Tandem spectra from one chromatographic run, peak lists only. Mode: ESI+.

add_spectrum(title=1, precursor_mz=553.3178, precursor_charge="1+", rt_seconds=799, Mz=[553.319,380.839,86.909,383.205,313.029,288.921,454.798,411.029,80.947,493.012,335.143,496.251,332.915,308.976,397.223,402.102,498.152,146.165,510.184,461.697,483.939,410.696,285.840,502.309,111.959,492.353,332.100,256.795,477.743,335.175,548.320,320.861,247.902], RelativeIntensity=[1000,166,97,83,82,76,71,63,60,46,44,42,40,39,36,33,33,29,28,25,24,23,23,23,20,17,16,14,13,10,10,10,9])

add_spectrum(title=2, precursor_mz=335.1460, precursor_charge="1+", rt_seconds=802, Mz=[335.144,291.154,149.095,109.072,142.158,251.120,291.116,179.822,305.132,185.043,301.899,87.045,319.190,253.177,200.936,176.143,237.889,201.217,247.127,233.035,332.995,200.042,251.157,289.990,142.188], RelativeIntensity=[1000,495,494,406,294,216,199,185,172,169,158,149,148,118,103,96,88,77,65,62,62,57,51,35,26])

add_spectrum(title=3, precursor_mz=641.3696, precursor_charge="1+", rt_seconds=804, Mz=[641.369,487.219,619.292,423.852,582.924,578.805,470.760,298.973,544.721,434.916,590.966,599.362,466.887,479.837,577.707,556.917,298.055,270.225,151.095,293.864,284.125,555.262,267.310,596.566,611.320,604.348,639.096,176.115,598.282,598.065,619.399,584.596,599.618,266.918,487.306], RelativeIntensity=[1000,132,114,65,61,60,60,59,45,42,41,39,35,35,35,34,31,30,30,28,25,21,21,19,16,15,13,12,10,8,7,7,7,7,6])

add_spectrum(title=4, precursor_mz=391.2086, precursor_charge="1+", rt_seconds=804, Mz=[391.204,183.058,310.116,249.142,126.029,119.048,80.949,138.091,202.104,359.202,316.071,257.257,374.666,237.107,140.138,374.022,297.101,275.207,274.206,319.111,249.182,311.081,310.189,317.040,126.063], RelativeIntensity=[1000,832,817,817,732,576,532,504,462,354,284,279,274,265,261,254,206,203,188,121,118,114,68,56,51])

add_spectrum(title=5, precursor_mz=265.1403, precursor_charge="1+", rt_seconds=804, Mz=[265.139,192.137,85.064,216.944,181.052,137.055,191.066,125.059,123.079,83.050,221.117,151.042,193.085,228.035,121.089,145.044,145.950,191.218,181.141,83.070,85.092,251.858], RelativeIntensity=[1000,619,472,345,297,279,255,248,181,173,170,92,78,72,70,62,53,51,47,35,34,31])

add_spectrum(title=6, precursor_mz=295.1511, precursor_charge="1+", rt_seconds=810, Mz=[90.976,179.103,295.149,166.083,265.177,119.084,266.178,129.068,277.195,233.154,123.038,80.944,193.007,217.869,265.141,124.043,169.047,244.104,266.134,91.016,203.003,190.825,267.179], RelativeIntensity=[1000,875,626,587,541,506,403,345,330,281,252,208,199,175,164,131,128,120,115,79,63,53,48])

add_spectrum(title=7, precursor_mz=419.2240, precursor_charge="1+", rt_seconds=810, Mz=[419.226,80.947,60.079,90.977,265.104,85.063,236.126,362.225,258.138,330.834,403.779,330.800,326.074,224.127,403.935,197.079,385.893,103.049,261.104,361.219,372.659,326.305,142.944,316.062], RelativeIntensity=[1000,536,172,169,154,142,112,103,100,91,91,81,60,53,48,44,44,43,32,29,28,23,22,21])

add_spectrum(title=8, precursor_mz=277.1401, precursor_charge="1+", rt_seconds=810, Mz=[164.830,176.140,115.006,111.081,235.128,277.139,215.137,160.968,100.989,84.959,217.081,167.012,80.948,201.885,233.066,135.103,218.866,115.026,103.036,219.265,238.832,84.976,217.871,217.125,85.002,176.176,215.197,115.056], RelativeIntensity=[1000,842,802,754,646,605,598,522,521,473,403,397,292,242,197,186,177,166,164,151,143,111,101,61,50,50,50,41])

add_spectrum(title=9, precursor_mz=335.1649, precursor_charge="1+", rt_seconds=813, Mz=[139.053,320.186,127.072,279.148,183.058,225.046,82.943,167.107,268.086,125.020,321.120,97.065,304.138,204.961,319.187,263.124,139.102,79.097,320.235,164.071,274.238,82.984,167.137,204.987,225.097,136.152,330.960], RelativeIntensity=[1000,938,682,650,642,627,615,578,517,481,439,394,391,384,258,162,116,92,81,71,59,52,51,51,44,43,43])

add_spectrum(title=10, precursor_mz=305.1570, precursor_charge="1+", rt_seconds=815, Mz=[305.157,173.116,100.074,87.040,259.130,90.976,143.054,137.091,289.138,249.111,239.955,219.918,277.142,247.089,263.128,246.861,192.923,263.789,87.067,91.038,100.102,123.133], RelativeIntensity=[1000,187,172,151,135,88,87,71,68,58,51,45,40,33,30,29,18,14,13,11,10,10])

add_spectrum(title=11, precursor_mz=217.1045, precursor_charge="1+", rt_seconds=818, Mz=[136.930,192.101,176.105,76.928,217.107,82.943,136.968,136.989], RelativeIntensity=[1000,434,349,222,212,99,69,41])

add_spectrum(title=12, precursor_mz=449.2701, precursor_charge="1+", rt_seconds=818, Mz=[449.271,413.190,89.059,240.121,384.095,237.107,101.058,87.043,200.926,373.881,133.084,90.060,293.169,294.065,404.832,177.111,350.157,73.027,227.760,356.881,395.768,433.214,410.937,408.239,266.708,297.269,367.685], RelativeIntensity=[1000,59,49,49,47,45,44,42,40,39,36,36,34,32,30,27,26,23,18,18,17,17,16,13,11,10,9])

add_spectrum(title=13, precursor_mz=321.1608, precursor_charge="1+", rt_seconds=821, Mz=[249.147,191.066,216.134,88.045,233.069,123.080,145.018,123.032,131.069,307.185,175.051,305.173,289.138,167.068,321.164,201.125,205.121,239.011,86.096,208.936,88.062,180.974,198.093,284.055,196.094,171.871,131.975,289.168,234.074,212.121,234.196,145.065,249.218,280.157], RelativeIntensity=[1000,652,621,584,552,548,548,513,481,452,401,398,397,382,352,341,326,325,319,220,170,148,132,130,122,116,103,83,78,72,68,68,60,55])

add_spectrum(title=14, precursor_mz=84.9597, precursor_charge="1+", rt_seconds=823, Mz=[84.960,74.936], RelativeIntensity=[1000,25])

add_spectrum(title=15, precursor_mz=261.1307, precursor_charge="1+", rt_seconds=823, Mz=[261.130,74.025,242.965,221.914,133.064,220.859,217.880,116.903,243.031,243.009,74.055,168.873,220.891,178.994], RelativeIntensity=[1000,259,180,180,149,121,112,30,23,16,15,14,14,13])

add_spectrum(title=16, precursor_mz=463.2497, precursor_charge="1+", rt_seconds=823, Mz=[463.247,405.242,342.243,269.050,429.230,123.079,260.924,360.156,227.106,447.250,142.945,123.043,233.068,349.153,210.927,235.087,156.139,234.057,186.774,402.296,418.201,363.429,404.838,407.193,266.979,391.229,387.198,420.063,215.197,84.109,454.184,281.930,402.407], RelativeIntensity=[1000,233,165,155,124,120,119,104,104,102,95,82,80,78,72,65,60,60,59,58,57,56,51,50,47,44,42,40,40,29,28,28,27])

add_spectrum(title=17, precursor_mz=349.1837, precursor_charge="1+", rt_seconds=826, Mz=[349.183,236.162,203.934,319.151,193.083,121.060,81.044,90.977,214.825,229.118,250.147,153.050,183.062,97.064,293.127,80.021,294.062,275.171,182.103,124.920,245.784,121.082,289.226,236.203,203.968,193.124,333.171,251.775], RelativeIntensity=[1000,208,159,148,145,143,142,137,128,108,102,87,81,78,76,64,44,41,38,34,26,26,23,23,19,17,16,16])

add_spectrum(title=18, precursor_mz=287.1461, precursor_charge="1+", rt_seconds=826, Mz=[90.976,287.147,116.053,157.090,240.948,231.098,81.948,91.009,269.207,200.927], RelativeIntensity=[1000,316,287,261,213,196,140,57,54,53])

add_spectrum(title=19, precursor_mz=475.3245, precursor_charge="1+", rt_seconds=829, Mz=[475.323,215.126,257.074,217.095,371.194,279.868,304.841,278.894,412.914,89.059,377.194,390.176,107.892,412.989,402.800,183.037,399.752,77.017,281.822,374.256,330.765,286.759,149.060,293.170,442.027,427.819,371.237,281.056,424.714,72.977], RelativeIntensity=[1000,85,77,71,59,55,54,48,42,41,35,34,32,32,31,30,29,29,29,24,24,22,22,20,20,17,16,16,15,14])

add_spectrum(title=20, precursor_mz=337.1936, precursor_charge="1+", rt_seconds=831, Mz=[337.196,321.193,319.183,82.024,149.022,153.908,90.975,277.134,93.073,258.152,250.958,124.075,135.008,240.043,179.106,196.989,334.734,122.858,121.001,321.247,87.022,320.188,277.090,82.049,91.016,319.268], RelativeIntensity=[1000,333,322,235,226,219,195,186,172,172,151,142,141,86,84,77,35,34,31,26,26,22,18,16,15,13])

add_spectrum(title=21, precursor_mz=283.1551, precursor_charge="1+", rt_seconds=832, Mz=[124.043,168.992,133.084,149.071,235.115,198.149,253.102,276.021,226.921,170.930,133.851,222.778,242.077,80.947,81.093,124.097,225.118,109.003,221.266], RelativeIntensity=[1000,732,683,554,493,277,273,212,210,169,133,121,90,75,59,55,54,51,45])

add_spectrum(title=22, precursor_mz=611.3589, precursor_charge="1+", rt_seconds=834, Mz=[611.359,542.797,340.093,89.057,566.270,523.533,566.655,574.407,489.833,279.116,418.021,585.010,492.258,137.054,116.085,501.988,262.054,523.052,430.952,521.281,547.134,607.697,492.492,523.402,509.908,565.869,142.078,502.009,159.069,542.869], RelativeIntensity=[1000,91,57,55,43,40,37,35,34,33,32,28,25,24,22,22,21,20,19,18,17,17,15,15,14,13,13,13,10,7])

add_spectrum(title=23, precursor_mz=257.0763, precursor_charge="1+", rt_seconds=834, Mz=[84.958,257.074,219.034,181.159,156.887,210.864,64.977,136.006,161.105,169.047,124.110,200.879,173.989,95.084,213.081,185.909,85.964,220.884,85.996,219.062,222.931,242.186,181.205,156.923,214.269,136.038,136.058,85.001], RelativeIntensity=[1000,958,851,840,820,820,683,633,617,614,556,520,455,390,387,300,283,234,174,164,163,155,93,87,86,62,45,41])

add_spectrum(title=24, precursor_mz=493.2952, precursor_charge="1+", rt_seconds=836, Mz=[493.296,89.059,392.945,475.290,393.179,288.917,185.146,337.167,445.798,393.254,400.986,261.960,276.057,348.808,260.113,446.833,210.119,438.175,442.796,324.074,229.078,239.088,370.986,418.790,434.957,396.732,376.944,442.868,221.105,289.924,220.934,349.192,80.949,379.460], RelativeIntensity=[1000,68,68,50,50,48,43,43,39,37,36,36,32,30,30,29,28,26,25,25,25,25,24,23,22,21,19,19,19,18,18,18,16,15])

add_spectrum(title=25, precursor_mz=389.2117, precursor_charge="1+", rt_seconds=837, Mz=[389.214,346.128,228.160,308.082,305.046,90.975,80.946,137.057,332.154,311.123,248.094,198.192,371.184,290.783,172.102,343.095,350.977,312.193,301.156,357.182,306.072,374.169,344.011,260.859,243.277], RelativeIntensity=[1000,134,114,109,107,106,99,98,97,91,90,80,79,51,45,44,44,40,39,33,30,28,22,20,20])

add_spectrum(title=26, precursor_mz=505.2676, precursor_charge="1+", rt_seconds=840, Mz=[505.263,67.015,245.074,390.245,117.090,408.207,408.715,334.238,247.131,228.885,436.251,415.249,218.090,420.960,156.136,445.172,442.759,399.044,447.067,429.807,218.957,459.678,405.691,347.114,266.119,393.080,446.360], RelativeIntensity=[1000,252,237,149,142,138,122,113,99,98,82,81,80,80,73,60,56,46,36,36,35,33,33,31,30,30,29])

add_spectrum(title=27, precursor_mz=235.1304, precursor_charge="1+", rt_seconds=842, Mz=[123.080,109.988,117.028,118.085,163.070,84.957,160.132,115.076,235.132,212.075,141.892,131.854,193.873,123.126,110.026], RelativeIntensity=[1000,683,601,540,428,367,316,266,216,125,80,71,69,64,47])

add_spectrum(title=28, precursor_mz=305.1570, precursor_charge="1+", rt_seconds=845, Mz=[305.156,85.995,60.052,99.081,145.049,90.975,206.075,84.960,235.125,123.115,199.155,153.921,193.066,201.126,163.071,175.018,244.204,165.101,228.930,171.114,69.063,179.064,199.181,86.029], RelativeIntensity=[1000,111,87,78,71,70,46,44,44,34,32,32,30,29,23,21,21,19,19,15,14,12,7,6])

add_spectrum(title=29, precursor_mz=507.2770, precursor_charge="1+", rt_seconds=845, Mz=[507.277,445.792,250.116,478.211,193.083,367.205,300.190,375.157,415.687,488.589,490.351,273.138,304.891,478.245,372.891,448.151,320.196,446.834,404.991,304.910,279.081,475.221,356.774,403.774,494.007,463.497,269.322,443.853,405.019,371.213,319.092,478.305,279.121,442.850,374.846], RelativeIntensity=[1000,123,114,111,102,92,91,90,90,81,73,71,64,60,57,50,48,46,39,39,35,34,34,34,32,27,27,25,21,21,19,19,17,16,14])

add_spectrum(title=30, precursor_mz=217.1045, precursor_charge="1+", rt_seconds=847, Mz=[217.102,177.042,124.083,158.956,93.068,81.070,98.883,139.110,173.095,177.091,124.121], RelativeIntensity=[1000,554,394,322,250,192,66,49,43,40,38])

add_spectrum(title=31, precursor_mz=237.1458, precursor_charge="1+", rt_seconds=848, Mz=[84.959,93.057,177.909,114.047,156.891,176.113,220.074,178.896], RelativeIntensity=[1000,547,529,379,301,299,252,80])

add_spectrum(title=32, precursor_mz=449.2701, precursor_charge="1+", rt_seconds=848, Mz=[449.271,213.123,417.202,316.868,193.140,370.914,358.784,418.204,414.784,323.808,296.997,347.140,120.002,81.068,389.187,313.005,164.929,272.800,319.816,415.959,369.792,419.739,293.131,316.914,263.208,325.376,324.215], RelativeIntensity=[1000,380,229,217,192,192,180,158,145,134,119,104,99,98,85,84,78,74,71,68,66,57,37,28,27,25,19])

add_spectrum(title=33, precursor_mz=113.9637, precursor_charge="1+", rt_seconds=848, Mz=[72.937,79.426,91.368], RelativeIntensity=[1000,160,78])

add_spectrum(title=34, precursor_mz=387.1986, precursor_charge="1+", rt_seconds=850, Mz=[387.198,247.169,326.211,82.945,357.164,351.215,317.187,155.027,325.851,306.858,189.041,285.047,205.081,233.067,149.129,198.936,139.018,278.843,225.788,317.225,321.705,349.307,247.225,351.251,278.863,367.740,66.032], RelativeIntensity=[1000,61,44,38,34,30,26,25,21,19,19,18,18,18,17,13,11,11,9,7,7,7,7,6,6,5,5])

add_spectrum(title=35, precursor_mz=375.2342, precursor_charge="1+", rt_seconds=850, Mz=[375.235,87.024,163.111,130.888,208.077,311.110,167.066,333.165,233.067,241.093,334.233,331.863,370.032,318.292,255.905,100.983,163.162], RelativeIntensity=[1000,94,73,64,61,61,60,29,27,19,16,16,14,9,7,6,6])

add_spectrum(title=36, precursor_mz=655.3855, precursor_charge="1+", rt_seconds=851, Mz=[655.385,285.008,144.101,278.893,463.016,515.854,610.733,314.839,612.857,68.916,376.856,256.819,327.931,544.976,523.205,286.163,507.761,560.068,587.729,280.883,635.311,329.044,648.994,634.776,560.750,635.342,144.149,376.896,285.081,515.951,227.258], RelativeIntensity=[1000,133,125,121,117,100,87,81,71,68,60,58,55,52,47,39,39,28,24,22,21,18,14,14,12,9,8,8,8,7,6])

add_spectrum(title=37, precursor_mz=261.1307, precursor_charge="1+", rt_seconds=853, Mz=[261.131,121.098,220.859,70.063,231.096,80.946,96.960,118.971,185.889,205.081,99.079,123.039,97.096], RelativeIntensity=[1000,147,117,100,82,76,68,58,52,43,40,30,13])

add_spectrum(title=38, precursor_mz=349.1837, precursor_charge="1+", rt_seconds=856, Mz=[349.183,315.173,199.120,219.058,80.945,234.082,292.860,80.023,219.118,235.127,278.870,305.167,298.004,178.061,289.099,70.892,293.134,264.187,231.092,109.065,305.191,274.179,205.091,221.173,192.153,316.178,199.185,80.041,161.067,294.027,157.882], RelativeIntensity=[1000,251,214,196,166,154,131,120,110,95,80,72,59,51,40,40,39,38,37,36,35,34,31,25,21,17,17,17,13,12,11])

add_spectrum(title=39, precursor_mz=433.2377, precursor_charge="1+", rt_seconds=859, Mz=[433.238,83.049,155.070,231.095,317.196,358.851,362.204,180.952,327.187,245.137,333.935,334.173,310.153,89.057,253.101,237.103,167.107,366.960,213.102,291.030,229.173,361.218,418.311,317.232,150.150,401.083,333.973,366.087,350.376,81.884,208.021], RelativeIntensity=[1000,130,99,91,91,88,87,80,76,70,66,65,53,51,48,47,37,35,35,34,30,28,24,20,17,16,16,16,15,15,13])

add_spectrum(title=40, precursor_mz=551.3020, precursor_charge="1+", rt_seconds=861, Mz=[551.300,90.976,523.259,90.062,386.726,311.123,107.968,313.002,125.096,324.184,534.926,288.916,297.083,398.065,350.854,360.347,427.490,91.003,164.185,469.173,401.095,336.076,365.022,378.449,360.992,347.660,493.288,485.805,486.719], RelativeIntensity=[1000,235,157,145,104,99,90,75,61,54,52,43,42,42,39,38,32,31,30,29,26,24,23,21,17,14,12,11,10])

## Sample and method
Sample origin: Homo sapiens
Mass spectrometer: 6540 Q-TOF LC/MS
Sample: material: MAIT cells (CD161+ TCR Va7.2+), intracellular extract; time: 16 h; treatment: anti-CD3/CD28 antibodies
Data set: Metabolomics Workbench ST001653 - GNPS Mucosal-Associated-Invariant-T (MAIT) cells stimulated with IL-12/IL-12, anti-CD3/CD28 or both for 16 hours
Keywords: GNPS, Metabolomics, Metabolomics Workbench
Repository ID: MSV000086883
